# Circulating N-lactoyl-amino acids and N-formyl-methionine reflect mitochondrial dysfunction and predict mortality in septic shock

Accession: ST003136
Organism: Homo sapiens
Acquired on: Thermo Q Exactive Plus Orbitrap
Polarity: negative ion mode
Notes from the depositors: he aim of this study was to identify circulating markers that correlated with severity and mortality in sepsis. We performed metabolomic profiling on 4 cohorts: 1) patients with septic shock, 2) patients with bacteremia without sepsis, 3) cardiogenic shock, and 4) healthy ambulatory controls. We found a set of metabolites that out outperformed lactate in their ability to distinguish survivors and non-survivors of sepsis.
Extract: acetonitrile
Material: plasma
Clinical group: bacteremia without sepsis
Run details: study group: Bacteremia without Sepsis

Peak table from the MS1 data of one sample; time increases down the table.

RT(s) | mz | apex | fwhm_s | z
159 | 291.053 | 3.9e4 | 5 | -
159 | 245.093 | 3.6e4 | 9 | -
159 | 154.051 | 3.4e4 | 11 | -
159 | 261.088 | 3.4e4 | 12 | -
159 | 246.153 | 2.8e4 | 11 | -
160 | 143.108 | 5.7e5 | 9 | -
160 | 269.151 | 3.0e5 | 21 | 1
160 | 318.102 | 2.5e5 | 14 | 1
160 | 118.041 | 2.3e5 | 36 | -
160 | 117.061 | 2.0e5 | 5 | -
160 | 92.023 | 1.4e5 | 22 | -
160 | 137.036 | 1.1e5 | 11 | -
160 | 699.342 | 6.7e4 | 14 | -
160 | 405.265 | 5.5e4 | 14 | -
160 | 89.043 | 5.4e4 | 27 | -
160 | 194.068 | 5.2e4 | 12 | -
160 | 210.932 | 4.1e4 | 14 | -
160 | 512.222 | 3.9e4 | 12 | -
160 | 155.071 | 3.8e4 | 35 | -
161 | 213.017 | 6.1e5 | 14 | 1
161 | 219.037 | 3.5e5 | 14 | -
161 | 96.970 | 2.2e5 | 21 | -
161 | 71.050 | 1.4e5 | 27 | -
161 | 164.002 | 6.7e4 | 27 | -
161 | 98.967 | 6.4e4 | 21 | -
161 | 105.019 | 5.8e4 | 11 | -
161 | 165.078 | 5.0e4 | 11 | -
161 | 484.283 | 4.8e4 | 6 | -
161 | 99.926 | 3.7e4 | 10 | -
161 | 173.039 | 3.2e4 | 9 | -
161 | 126.020 | 2.9e4 | 31 | -
162 | 221.035 | 1.2e5 | 12 | -
162 | 149.046 | 8.3e4 | 34 | -
162 | 87.000 | 5.8e4 | 12 | -
164 | 142.051 | 3.4e5 | 25 | -
164 | 210.044 | 2.2e5 | 15 | -
164 | 209.068 | 9.4e4 | 19 | -
164 | 228.028 | 6.1e4 | 25 | -
164 | 478.133 | 4.8e4 | 20 | -
164 | 198.010 | 4.4e4 | 20 | -
